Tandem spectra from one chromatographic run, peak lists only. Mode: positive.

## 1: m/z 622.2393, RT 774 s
| m/z | rel. int. |
|---|---|
| 223.0630 | 27 |
| 225.0440 | 100 |
| 235.1106 | 19 |
| 299.0610 | 18 |
| 355.0676 | 36 |
| 356.0638 | 20 |
| 371.0987 | 45 |
| 373.0917 | 16 |
| 445.1225 | 20 |
| 503.1143 | 15 |

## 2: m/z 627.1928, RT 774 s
| m/z | rel. int. |
|---|---|
| 130.0190 | 6 |
| 185.1129 | 7 |
| 223.0656 | 6 |
| 225.0333 | 6 |
| 299.0577 | 6 |
| 299.0766 | 7 |
| 301.0589 | 12 |
| 373.0925 | 7 |
| 625.1630 | 6 |
| 627.1979 | 100 |

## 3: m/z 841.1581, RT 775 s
| m/z | rel. int. |
|---|---|
| 119.0839 | 10 |
| 167.0610 | 11 |
| 301.0693 | 12 |
| 374.0897 | 12 |
| 517.2751 | 14 |
| 669.3836 | 12 |
| 836.5892 | 10 |
| 839.0815 | 10 |
| 839.1685 | 100 |
| 841.1678 | 65 |

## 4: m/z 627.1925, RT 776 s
| m/z | rel. int. |
|---|---|
| 107.0892 | 7 |
| 150.0266 | 7 |
| 221.0870 | 7 |
| 225.0417 | 7 |
| 227.0247 | 10 |
| 301.0704 | 10 |
| 357.0825 | 11 |
| 456.9828 | 8 |
| 498.0914 | 8 |
| 627.1952 | 100 |

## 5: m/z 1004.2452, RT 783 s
| m/z | rel. int. |
|---|---|
| 285.0049 | 27 |
| 297.0852 | 15 |
| 299.0610 | 24 |
| 357.0610 | 26 |
| 360.0297 | 15 |
| 371.1006 | 22 |
| 372.0983 | 15 |
| 373.0941 | 14 |
| 429.0855 | 24 |
| 1004.2408 | 100 |

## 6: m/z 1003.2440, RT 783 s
| m/z | rel. int. |
|---|---|
| 225.0417 | 19 |
| 285.0079 | 16 |
| 299.0636 | 20 |
| 355.0689 | 20 |
| 359.0237 | 23 |
| 371.1013 | 29 |
| 372.1004 | 12 |
| 373.0943 | 18 |
| 445.1243 | 12 |
| 1003.2430 | 100 |

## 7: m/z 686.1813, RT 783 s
| m/z | rel. int. |
|---|---|
| 223.0598 | 75 |
| 225.0397 | 50 |
| 285.0104 | 74 |
| 297.0799 | 40 |
| 299.0588 | 100 |
| 355.0678 | 77 |
| 371.1000 | 38 |
| 683.2210 | 46 |
| 684.2161 | 47 |
| 686.1788 | 36 |

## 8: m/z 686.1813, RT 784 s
| m/z | rel. int. |
|---|---|
| 223.0618 | 68 |
| 225.0431 | 87 |
| 285.0089 | 30 |
| 297.0814 | 53 |
| 299.0625 | 88 |
| 355.0680 | 100 |
| 371.1022 | 98 |
| 372.1057 | 29 |
| 429.0878 | 33 |
| 686.1819 | 79 |

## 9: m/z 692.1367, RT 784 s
| m/z | rel. int. |
|---|---|
| 223.0561 | 8 |
| 224.0660 | 7 |
| 225.0458 | 10 |
| 226.0432 | 11 |
| 227.0388 | 8 |
| 299.0583 | 12 |
| 301.0567 | 9 |
| 373.0972 | 7 |
| 689.1658 | 8 |
| 692.1419 | 100 |

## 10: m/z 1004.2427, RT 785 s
| m/z | rel. int. |
|---|---|
| 149.0476 | 11 |
| 285.0101 | 18 |
| 286.0081 | 12 |
| 299.0605 | 13 |
| 355.0667 | 13 |
| 356.0706 | 12 |
| 357.0602 | 15 |
| 371.0985 | 21 |
| 373.1022 | 11 |
| 1004.2421 | 100 |

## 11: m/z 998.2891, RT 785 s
| m/z | rel. int. |
|---|---|
| 225.0419 | 50 |
| 285.0085 | 38 |
| 299.0596 | 84 |
| 355.0697 | 100 |
| 359.0254 | 42 |
| 371.1012 | 81 |
| 373.0955 | 30 |
| 429.0921 | 30 |
| 445.1152 | 32 |
| 446.1183 | 32 |

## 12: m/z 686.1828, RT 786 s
| m/z | rel. int. |
|---|---|
| 223.0635 | 49 |
| 225.0422 | 100 |
| 283.0319 | 22 |
| 285.0046 | 37 |
| 297.0836 | 22 |
| 299.0597 | 82 |
| 300.0654 | 25 |
| 355.0668 | 71 |
| 356.0676 | 20 |
| 371.1013 | 54 |

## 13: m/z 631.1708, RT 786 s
| m/z | rel. int. |
|---|---|
| 223.0666 | 12 |
| 225.0439 | 16 |
| 227.0394 | 10 |
| 285.0110 | 12 |
| 299.0570 | 12 |
| 355.0651 | 9 |
| 357.0694 | 13 |
| 373.0983 | 23 |
| 447.1231 | 8 |
| 631.1708 | 100 |

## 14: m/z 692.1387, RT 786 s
| m/z | rel. int. |
|---|---|
| 223.0665 | 13 |
| 225.0500 | 11 |
| 299.0587 | 13 |
| 301.0578 | 12 |
| 356.0658 | 14 |
| 358.0668 | 16 |
| 372.0979 | 11 |
| 374.1015 | 9 |
| 689.4977 | 10 |
| 692.1373 | 100 |

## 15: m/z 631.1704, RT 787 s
| m/z | rel. int. |
|---|---|
| 223.0613 | 17 |
| 226.0422 | 9 |
| 227.0434 | 9 |
| 285.0080 | 9 |
| 299.0622 | 11 |
| 301.0588 | 12 |
| 371.1000 | 9 |
| 372.1010 | 11 |
| 373.0935 | 10 |
| 631.1713 | 100 |

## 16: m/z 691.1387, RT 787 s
| m/z | rel. int. |
|---|---|
| 225.0433 | 21 |
| 226.0426 | 14 |
| 227.0398 | 12 |
| 285.0114 | 12 |
| 300.0644 | 18 |
| 301.0641 | 11 |
| 355.0695 | 11 |
| 356.0711 | 25 |
| 357.0646 | 18 |
| 691.1372 | 100 |

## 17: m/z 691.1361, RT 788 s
| m/z | rel. int. |
|---|---|
| 223.0627 | 12 |
| 299.0643 | 13 |
| 355.0693 | 13 |
| 356.0673 | 13 |
| 357.0686 | 22 |
| 371.0991 | 15 |
| 372.0997 | 12 |
| 373.0959 | 13 |
| 688.1846 | 10 |
| 691.1382 | 100 |

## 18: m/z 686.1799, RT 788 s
| m/z | rel. int. |
|---|---|
| 223.0643 | 71 |
| 225.0403 | 100 |
| 265.0176 | 28 |
| 281.0515 | 32 |
| 285.0104 | 48 |
| 297.0807 | 31 |
| 299.0596 | 91 |
| 355.0689 | 90 |
| 371.1004 | 99 |
| 372.1010 | 32 |

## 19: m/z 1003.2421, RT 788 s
| m/z | rel. int. |
|---|---|
| 223.0630 | 14 |
| 285.0072 | 22 |
| 299.0607 | 35 |
| 355.0691 | 33 |
| 356.0665 | 14 |
| 359.0291 | 22 |
| 371.1002 | 26 |
| 372.1046 | 15 |
| 446.1213 | 17 |
| 1003.2471 | 100 |

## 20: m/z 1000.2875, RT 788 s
| m/z | rel. int. |
|---|---|
| 223.0637 | 35 |
| 285.0082 | 48 |
| 299.0604 | 53 |
| 355.0665 | 88 |
| 356.0740 | 30 |
| 359.0268 | 49 |
| 371.0989 | 100 |
| 372.1014 | 34 |
| 429.0847 | 45 |
| 445.1241 | 34 |

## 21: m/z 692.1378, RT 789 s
| m/z | rel. int. |
|---|---|
| 225.0499 | 7 |
| 227.0357 | 8 |
| 281.0557 | 9 |
| 299.0609 | 10 |
| 300.0561 | 9 |
| 301.0598 | 8 |
| 357.0706 | 15 |
| 372.0941 | 7 |
| 373.0956 | 6 |
| 692.1367 | 100 |

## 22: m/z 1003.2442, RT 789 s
| m/z | rel. int. |
|---|---|
| 285.0082 | 17 |
| 299.0591 | 16 |
| 355.0720 | 17 |
| 356.0695 | 11 |
| 359.0254 | 18 |
| 371.0994 | 32 |
| 372.1049 | 11 |
| 373.0984 | 10 |
| 445.1185 | 18 |
| 1003.2415 | 100 |

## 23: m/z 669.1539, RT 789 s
| m/z | rel. int. |
|---|---|
| 225.0404 | 57 |
| 227.0364 | 35 |
| 281.0515 | 27 |
| 285.0081 | 86 |
| 297.0800 | 33 |
| 299.0594 | 100 |
| 300.0673 | 34 |
| 355.0634 | 91 |
| 356.0719 | 48 |
| 371.1034 | 32 |

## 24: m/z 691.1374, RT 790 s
| m/z | rel. int. |
|---|---|
| 223.0644 | 17 |
| 225.0430 | 29 |
| 226.0440 | 10 |
| 297.0817 | 11 |
| 299.0595 | 13 |
| 300.0652 | 13 |
| 301.0577 | 13 |
| 371.1035 | 16 |
| 373.1004 | 13 |
| 691.1386 | 100 |

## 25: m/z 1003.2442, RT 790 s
| m/z | rel. int. |
|---|---|
| 285.0114 | 52 |
| 299.0651 | 35 |
| 355.0640 | 56 |
| 356.0726 | 28 |
| 360.0280 | 34 |
| 371.0974 | 45 |
| 372.0944 | 37 |
| 373.0975 | 26 |
| 503.1093 | 31 |
| 1003.2326 | 100 |

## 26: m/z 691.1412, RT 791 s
| m/z | rel. int. |
|---|---|
| 207.0274 | 13 |
| 225.0436 | 37 |
| 227.0399 | 13 |
| 298.1017 | 14 |
| 299.0590 | 18 |
| 359.0505 | 16 |
| 372.1008 | 18 |
| 431.1222 | 17 |
| 688.5001 | 14 |
| 691.1362 | 100 |

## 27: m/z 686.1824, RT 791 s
| m/z | rel. int. |
|---|---|
| 223.0595 | 34 |
| 224.0638 | 27 |
| 225.0420 | 73 |
| 281.0525 | 28 |
| 299.0589 | 100 |
| 355.0687 | 54 |
| 356.0660 | 41 |
| 359.0280 | 38 |
| 371.1038 | 30 |
| 431.0973 | 28 |

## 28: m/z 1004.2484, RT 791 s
| m/z | rel. int. |
|---|---|
| 223.0644 | 33 |
| 299.0590 | 43 |
| 301.0587 | 46 |
| 344.9745 | 34 |
| 355.0747 | 39 |
| 356.0685 | 52 |
| 357.0677 | 51 |
| 371.1002 | 66 |
| 446.1193 | 39 |
| 1004.2459 | 100 |

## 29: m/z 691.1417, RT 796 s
| m/z | rel. int. |
|---|---|
| 123.1102 | 19 |
| 149.0461 | 14 |
| 190.9040 | 24 |
| 193.1502 | 15 |
| 225.0483 | 14 |
| 299.0629 | 29 |
| 355.0756 | 30 |
| 356.0643 | 21 |
| 371.1056 | 17 |
| 691.1454 | 100 |

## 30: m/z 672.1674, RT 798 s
| m/z | rel. int. |
|---|---|
| 223.0630 | 12 |
| 225.0446 | 23 |
| 227.0423 | 9 |
| 241.0971 | 9 |
| 283.0352 | 12 |
| 285.0278 | 8 |
| 300.0653 | 14 |
| 301.0583 | 9 |
| 355.0800 | 10 |
| 672.1688 | 100 |

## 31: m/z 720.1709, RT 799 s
| m/z | rel. int. |
|---|---|
| 217.0459 | 14 |
| 247.8350 | 16 |
| 355.0809 | 14 |
| 359.0437 | 18 |
| 360.0189 | 20 |
| 431.0860 | 23 |
| 432.0823 | 14 |
| 442.3570 | 14 |
| 654.1596 | 15 |
| 720.1696 | 100 |

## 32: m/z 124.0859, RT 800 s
| m/z | rel. int. |
|---|---|
| 83.0589 | 2 |
| 124.0857 | 100 |

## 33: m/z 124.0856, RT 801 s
| m/z | rel. int. |
|---|---|
| 82.9354 | 1 |
| 83.0583 | 5 |
| 85.0372 | 1 |
| 100.9478 | 1 |
| 124.0853 | 100 |

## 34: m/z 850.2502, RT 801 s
| m/z | rel. int. |
|---|---|
| 225.0437 | 43 |
| 285.0091 | 54 |
| 299.0598 | 80 |
| 355.0690 | 100 |
| 356.0683 | 25 |
| 359.0278 | 29 |
| 371.0994 | 92 |
| 372.1031 | 26 |
| 429.0935 | 27 |
| 445.1198 | 42 |

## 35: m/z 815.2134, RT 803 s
| m/z | rel. int. |
|---|---|
| 149.0463 | 21 |
| 221.0842 | 19 |
| 225.0388 | 26 |
| 239.0934 | 35 |
| 267.0044 | 18 |
| 285.0075 | 45 |
| 299.0603 | 83 |
| 355.0679 | 100 |
| 356.0705 | 28 |
| 359.0301 | 21 |

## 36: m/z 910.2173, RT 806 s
| m/z | rel. int. |
|---|---|
| 149.0461 | 94 |
| 223.0651 | 90 |
| 226.0458 | 55 |
| 266.9948 | 74 |
| 299.0646 | 100 |
| 355.0689 | 81 |
| 371.1022 | 70 |
| 418.9953 | 96 |
| 475.0008 | 61 |
| 505.0990 | 59 |

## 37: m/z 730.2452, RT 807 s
| m/z | rel. int. |
|---|---|
| 225.0436 | 39 |
| 285.0113 | 36 |
| 299.0604 | 48 |
| 355.0710 | 58 |
| 359.0331 | 54 |
| 371.0993 | 100 |
| 373.0845 | 22 |
| 429.0882 | 80 |
| 445.1160 | 57 |
| 503.1045 | 24 |

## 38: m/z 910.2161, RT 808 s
| m/z | rel. int. |
|---|---|
| 167.0549 | 43 |
| 223.0594 | 37 |
| 225.0402 | 100 |
| 299.0637 | 45 |
| 355.0670 | 28 |
| 359.0222 | 34 |
| 415.0405 | 34 |
| 474.9988 | 29 |
| 653.1265 | 29 |
| 655.1093 | 31 |

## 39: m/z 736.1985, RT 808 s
| m/z | rel. int. |
|---|---|
| 149.0455 | 26 |
| 226.0428 | 28 |
| 299.0590 | 31 |
| 301.0677 | 21 |
| 355.0679 | 32 |
| 359.0307 | 28 |
| 372.0999 | 28 |
| 373.0911 | 71 |
| 447.1015 | 21 |
| 736.2018 | 100 |

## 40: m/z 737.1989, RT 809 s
| m/z | rel. int. |
|---|---|
| 164.0343 | 6 |
| 282.0432 | 6 |
| 299.0557 | 9 |
| 357.0678 | 6 |
| 375.1030 | 7 |
| 387.2483 | 7 |
| 446.1472 | 7 |
| 545.4103 | 5 |
| 735.2012 | 100 |
| 737.1942 | 40 |

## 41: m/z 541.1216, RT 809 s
| m/z | rel. int. |
|---|---|
| 167.0497 | 10 |
| 190.9071 | 9 |
| 282.0517 | 10 |
| 282.2925 | 6 |
| 299.0634 | 11 |
| 300.0704 | 13 |
| 301.0623 | 11 |
| 346.9752 | 7 |
| 539.4107 | 5 |
| 541.1189 | 100 |

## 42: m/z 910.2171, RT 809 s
| m/z | rel. int. |
|---|---|
| 223.0644 | 98 |
| 225.0447 | 86 |
| 299.0670 | 83 |
| 300.0647 | 45 |
| 355.0731 | 100 |
| 418.9893 | 53 |
| 419.9966 | 44 |
| 445.1209 | 66 |
| 474.9987 | 48 |
| 476.0148 | 47 |

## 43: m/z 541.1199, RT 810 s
| m/z | rel. int. |
|---|---|
| 149.0417 | 3 |
| 283.0414 | 3 |
| 299.0603 | 6 |
| 300.0591 | 3 |
| 301.0609 | 5 |
| 505.1103 | 3 |
| 506.1106 | 4 |
| 537.1639 | 4 |
| 538.1718 | 5 |
| 541.1198 | 100 |

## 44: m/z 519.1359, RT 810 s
| m/z | rel. int. |
|---|---|
| 167.0512 | 16 |
| 225.0412 | 16 |
| 283.0363 | 13 |
| 299.0598 | 100 |
| 300.0625 | 29 |
| 345.9763 | 11 |
| 359.0245 | 22 |
| 415.0350 | 13 |
| 503.1035 | 14 |
| 505.1043 | 15 |

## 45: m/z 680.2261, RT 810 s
| m/z | rel. int. |
|---|---|
| 207.0322 | 18 |
| 208.0339 | 22 |
| 223.0613 | 55 |
| 225.0422 | 100 |
| 267.0015 | 18 |
| 285.0048 | 29 |
| 299.0569 | 45 |
| 355.0673 | 36 |
| 418.9993 | 20 |
| 680.2250 | 52 |

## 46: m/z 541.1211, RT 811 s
| m/z | rel. int. |
|---|---|
| 167.0553 | 1 |
| 299.0572 | 2 |
| 300.0620 | 2 |
| 301.0595 | 2 |
| 505.1014 | 3 |
| 521.1404 | 1 |
| 522.1303 | 1 |
| 538.1646 | 2 |
| 539.1681 | 1 |
| 541.1206 | 100 |

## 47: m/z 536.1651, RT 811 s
| m/z | rel. int. |
|---|---|
| 149.0450 | 23 |
| 167.0544 | 30 |
| 225.0443 | 14 |
| 281.0542 | 16 |
| 299.0629 | 100 |
| 300.0628 | 27 |
| 415.0380 | 22 |
| 503.1025 | 31 |
| 504.1146 | 16 |
| 505.0992 | 15 |

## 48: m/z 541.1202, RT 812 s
| m/z | rel. int. |
|---|---|
| 299.0614 | 5 |
| 300.0642 | 3 |
| 301.0605 | 5 |
| 417.0344 | 2 |
| 505.1086 | 4 |
| 506.1057 | 2 |
| 521.1400 | 2 |
| 538.1604 | 3 |
| 539.1646 | 2 |
| 541.1208 | 100 |

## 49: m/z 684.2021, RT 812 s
| m/z | rel. int. |
|---|---|
| 149.0444 | 43 |
| 225.0423 | 72 |
| 239.0941 | 77 |
| 285.0099 | 35 |
| 355.0674 | 54 |
| 359.0282 | 68 |
| 360.0298 | 35 |
| 429.0874 | 100 |
| 430.0844 | 48 |
| 684.2042 | 55 |

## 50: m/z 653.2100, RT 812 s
| m/z | rel. int. |
|---|---|
| 223.0621 | 12 |
| 225.0638 | 19 |
| 245.0711 | 12 |
| 264.1763 | 13 |
| 294.2157 | 13 |
| 312.1544 | 11 |
| 418.9681 | 11 |
| 576.2800 | 11 |
| 638.3878 | 10 |
| 653.2034 | 100 |

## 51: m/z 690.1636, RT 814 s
| m/z | rel. int. |
|---|---|
| 225.0414 | 38 |
| 299.0600 | 56 |
| 357.0676 | 52 |
| 360.0276 | 38 |
| 361.0279 | 44 |
| 431.0886 | 98 |
| 432.0822 | 79 |
| 687.2064 | 100 |
| 688.2041 | 48 |
| 690.1630 | 72 |

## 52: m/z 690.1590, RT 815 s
| m/z | rel. int. |
|---|---|
| 225.0407 | 42 |
| 239.0961 | 35 |
| 357.0687 | 48 |
| 360.0301 | 41 |
| 361.0268 | 56 |
| 431.0875 | 50 |
| 432.0862 | 57 |
| 687.2064 | 76 |
| 688.2056 | 62 |
| 690.1622 | 100 |

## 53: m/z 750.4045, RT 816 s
| m/z | rel. int. |
|---|---|
| 219.0924 | 6 |
| 331.1455 | 6 |
| 332.1446 | 7 |
| 487.1758 | 7 |
| 693.3556 | 19 |
| 694.3533 | 11 |
| 709.3817 | 100 |
| 710.3776 | 37 |
| 711.3804 | 44 |
| 712.3795 | 18 |

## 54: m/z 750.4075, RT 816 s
| m/z | rel. int. |
|---|---|
| 317.0383 | 6 |
| 331.1436 | 9 |
| 387.2052 | 11 |
| 653.3057 | 5 |
| 693.3530 | 18 |
| 694.3647 | 7 |
| 709.3822 | 100 |
| 710.3812 | 41 |
| 711.3777 | 45 |
| 712.3890 | 20 |

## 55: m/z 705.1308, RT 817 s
| m/z | rel. int. |
|---|---|
| 149.1299 | 11 |
| 168.0381 | 11 |
| 283.0409 | 13 |
| 372.8866 | 14 |
| 405.1969 | 14 |
| 664.8965 | 13 |
| 701.2196 | 21 |
| 702.2189 | 29 |
| 703.2175 | 31 |
| 705.1344 | 100 |

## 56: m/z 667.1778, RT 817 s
| m/z | rel. int. |
|---|---|
| 225.0489 | 65 |
| 285.0079 | 63 |
| 299.0623 | 63 |
| 355.0691 | 78 |
| 359.0297 | 81 |
| 360.0261 | 44 |
| 418.9924 | 37 |
| 429.0937 | 100 |
| 430.0955 | 46 |
| 431.0828 | 38 |

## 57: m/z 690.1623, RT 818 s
| m/z | rel. int. |
|---|---|
| 225.0422 | 37 |
| 357.0685 | 32 |
| 360.0288 | 33 |
| 361.0299 | 55 |
| 362.0282 | 48 |
| 431.0923 | 73 |
| 432.0899 | 55 |
| 687.2023 | 90 |
| 688.1993 | 39 |
| 690.1570 | 100 |

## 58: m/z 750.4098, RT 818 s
| m/z | rel. int. |
|---|---|
| 219.0936 | 4 |
| 487.1868 | 5 |
| 693.3468 | 10 |
| 694.3611 | 5 |
| 695.3523 | 3 |
| 696.3454 | 4 |
| 709.3820 | 100 |
| 710.3865 | 50 |
| 711.3813 | 56 |
| 712.3859 | 17 |

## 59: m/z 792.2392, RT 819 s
| m/z | rel. int. |
|---|---|
| 100.0499 | 6 |
| 125.0712 | 100 |
| 126.0643 | 39 |
| 127.0743 | 10 |
| 127.1002 | 6 |
| 128.0486 | 9 |
| 429.0945 | 13 |
| 563.0906 | 5 |
| 709.3836 | 6 |
| 789.2671 | 8 |

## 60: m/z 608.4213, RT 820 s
| m/z | rel. int. |
|---|---|
| 123.0370 | 3 |
| 211.0393 | 3 |
| 224.0663 | 3 |
| 302.2029 | 3 |
| 381.7768 | 4 |
| 396.2830 | 4 |
| 585.5264 | 3 |
| 586.4392 | 4 |
| 606.4288 | 4 |
| 608.4211 | 100 |

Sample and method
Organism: Citrus sinensis
MS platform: maXis 4G
Extract: ethanol
Material: leaf
Strain: Valencia orange
Title: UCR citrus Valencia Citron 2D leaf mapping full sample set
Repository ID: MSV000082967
